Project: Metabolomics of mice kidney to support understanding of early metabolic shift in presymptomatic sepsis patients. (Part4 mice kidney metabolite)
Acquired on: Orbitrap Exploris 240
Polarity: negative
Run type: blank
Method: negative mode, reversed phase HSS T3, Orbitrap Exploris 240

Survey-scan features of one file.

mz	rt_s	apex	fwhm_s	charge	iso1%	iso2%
239.129	458	1.2e5	3	-	-	-
221.082	458	7.2e4	3	-	-	-
297.171	459	4.7e4	5	-	-	-
195.139	459	4.6e4	3	-	-	-
126.905	459	3.0e4	83	-	-	-
384.861	460	7.5e4	89	-	-	-
241.145	460	3.9e4	9	-	-	-
489.825	460	3.4e4	27	-	-	-
141.936	460	2.7e4	35	-	-	-
413.191	460	6.1e4	3	-	-	-
193.100	460	2.7e4	3	-	-	-
325.148	460	2.7e4	5	-	-	-
129.976	461	8.6e4	62	-	-	-
120.908	461	2.9e4	4	-	-	-
269.140	461	2.8e4	10	-	-	-
222.841	461	2.7e4	17	-	-	-
112.980	461	2.6e4	7	-	-	-
115.957	461	2.6e4	6	-	-	-
329.085	462	1.0e5	3	-	-	-
415.234	462	4.1e4	3	-	-	-
136.892	462	3.2e4	4	-	-	-
373.046	462	3.2e4	5	-	-	-
133.906	462	6.7e4	3	-	-	-
173.118	463	1.0e5	3	-	-	-
377.070	463	6.0e4	2	-	-	-
89.941	463	2.8e4	5	-	-	-
532.789	463	2.5e4	15	-	-	-
433.104	464	6.6e4	3	-	-	-
489.973	464	3.2e4	7	-	-	-
227.129	464	3.4e4	8	-	-	-
557.813	464	3.3e4	11	-	-	-
211.134	464	3.1e4	5	-	-	-
318.872	464	2.9e4	57	-	-	-
452.849	465	2.8e4	12	-	-	-
416.207	466	9.3e4	3	-	-	-
348.220	466	6.0e4	3	-	-	-
754.739	466	4.8e4	12	-	-	-
442.167	466	3.8e4	23	-	-	-
293.177	466	3.2e4	22	-	-	-
608.736	466	2.9e4	5	-	-	-
